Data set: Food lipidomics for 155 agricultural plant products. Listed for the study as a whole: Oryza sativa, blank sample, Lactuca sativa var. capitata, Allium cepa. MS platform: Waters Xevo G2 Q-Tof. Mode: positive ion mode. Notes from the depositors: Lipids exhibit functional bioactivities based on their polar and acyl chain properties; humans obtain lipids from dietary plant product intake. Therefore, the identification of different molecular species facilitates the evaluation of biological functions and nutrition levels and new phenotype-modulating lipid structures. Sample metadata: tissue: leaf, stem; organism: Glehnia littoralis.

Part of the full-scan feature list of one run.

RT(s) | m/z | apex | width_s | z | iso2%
402 | 257.226 | 6.6e2 | 13 | - | -
402 | 714.505 | 6.3e2 | 5 | - | -
402 | 243.209 | 6.0e2 | 6 | - | -
402 | 984.839 | 5.9e2 | 15 | 1 | -
402 | 119.085 | 3.9e2 | 8 | - | -
404 | 730.690 | 2.0e3 | 6 | - | -
404 | 191.180 | 1.9e3 | 14 | - | -
404 | 1032.856 | 1.8e3 | 6 | - | -
404 | 721.618 | 1.3e3 | 6 | - | -
404 | 177.167 | 1.1e3 | 10 | - | -
404 | 1025.827 | 1.0e3 | 9 | - | -
404 | 149.931 | 8.8e2 | 7 | - | -
404 | 285.258 | 8.6e2 | 5 | - | -
404 | 783.565 | 5.7e2 | 8 | - | -
404 | 786.591 | 4.3e2 | 10 | - | -
404 | 684.630 | 3.7e2 | 7 | - | -
404 | 740.704 | 2.7e2 | 6 | - | -
405 | 850.720 | 1.2e3 | 7 | - | -
405 | 872.703 | 9.8e2 | 15 | - | -
405 | 135.117 | 7.0e2 | 6 | - | -
405 | 161.132 | 5.4e2 | 13 | - | -
405 | 313.294 | 5.0e2 | 7 | - | -
405 | 219.208 | 3.9e2 | 6 | - | -
405 | 743.665 | 3.7e2 | 6 | - | -
405 | 125.107 | 3.3e2 | 12 | - | -
406 | 409.383 | 9.8e2 | 8 | - | -
406 | 958.772 | 6.7e2 | 3 | - | -
406 | 746.593 | 5.1e2 | 7 | - | -
406 | 1269.049 | 4.7e2 | 13 | - | -
406 | 660.596 | 4.7e2 | 8 | - | -
406 | 183.149 | 4.7e2 | 6 | - | -
406 | 701.622 | 1.6e3 | 5 | - | -
406 | 421.379 | 9.4e2 | 8 | - | -
406 | 872.716 | 9.2e2 | 9 | - | -
406 | 609.539 | 8.5e2 | 10 | - | -
406 | 1053.851 | 8.2e2 | 6 | - | -
406 | 864.783 | 8.1e2 | 15 | - | -
406 | 957.794 | 8.0e2 | 8 | - | -
406 | 779.695 | 7.7e2 | 9 | - | -
406 | 761.572 | 6.5e2 | 18 | - | -
406 | 778.702 | 6.2e2 | 13 | - | -
406 | 905.799 | 5.7e2 | 8 | - | -
406 | 169.129 | 4.9e2 | 10 | - | -
406 | 1266.996 | 4.6e2 | 11 | - | -
406 | 910.710 | 3.2e2 | 6 | - | -
407 | 929.754 | 1.7e3 | 7 | - | -
407 | 716.511 | 8.4e2 | 5 | - | -
407 | 713.616 | 4.9e2 | 5 | - | -
407 | 692.526 | 4.0e2 | 6 | - | -
407 | 128.107 | 3.4e2 | 8 | - | -
407 | 842.671 | 2.9e2 | 11 | - | -
408 | 930.768 | 2.1e3 | 8 | 1 | -
408 | 149.933 | 7.5e2 | 6 | - | -
408 | 857.509 | 6.6e2 | 10 | - | -
408 | 1448.978 | 6.1e2 | 11 | - | -
408 | 744.654 | 5.4e2 | 7 | - | -
408 | 475.435 | 4.2e2 | 7 | - | -
408 | 114.094 | 3.8e2 | 10 | - | -
408 | 996.821 | 3.8e2 | 13 | - | -
408 | 279.162 | 3.4e2 | 10 | - | -
409 | 983.826 | 1.6e3 | 16 | - | -
409 | 671.579 | 1.4e3 | 5 | - | -
409 | 716.573 | 1.0e3 | 8 | - | -
409 | 764.649 | 9.5e2 | 7 | - | -
409 | 163.150 | 7.9e2 | 7 | - | -
409 | 676.607 | 7.4e2 | 8 | - | -
409 | 271.243 | 7.0e2 | 7 | - | -
409 | 898.751 | 5.4e2 | 13 | - | -
409 | 916.732 | 4.8e2 | 6 | - | -
410 | 757.696 | 1.2e3 | 5 | - | -
410 | 437.478 | 1.1e3 | 7 | - | -
410 | 1053.866 | 8.3e2 | 7 | - | -
410 | 339.305 | 5.4e2 | 15 | - | -
410 | 545.507 | 4.3e2 | 6 | - | -
410 | 784.565 | 3.2e2 | 8 | - | -
412 | 730.680 | 1.1e3 | 3 | - | -
412 | 855.521 | 1.0e3 | 5 | - | -
412 | 327.306 | 6.0e2 | 7 | - | -
412 | 1050.848 | 5.0e2 | 19 | - | -
412 | 1028.853 | 4.8e2 | 12 | - | -
412 | 679.604 | 4.2e2 | 7 | - | -
412 | 907.822 | 3.1e2 | 9 | - | -
412 | 139.122 | 2.9e2 | 6 | - | -
412 | 763.607 | 1.8e3 | 6 | - | -
412 | 1008.834 | 1.5e3 | 6 | - | -
412 | 697.642 | 8.8e2 | 5 | - | -
412 | 782.562 | 7.5e2 | 19 | - | -
412 | 737.639 | 7.4e2 | 6 | - | -
412 | 575.496 | 3.8e2 | 6 | - | -
413 | 690.500 | 1.2e3 | 23 | - | -
413 | 874.737 | 9.5e2 | 6 | - | -
413 | 755.677 | 8.5e2 | 5 | - | -
413 | 1025.866 | 8.2e2 | 15 | - | -
413 | 886.734 | 5.6e2 | 7 | - | -
413 | 768.636 | 4.7e2 | 4 | - | -
413 | 783.661 | 4.1e2 | 9 | - | -
414 | 765.617 | 1.4e3 | 19 | - | -
414 | 974.828 | 8.8e2 | 6 | - | -
414 | 973.804 | 8.0e2 | 11 | - | -
414 | 887.746 | 7.7e2 | 9 | - | -
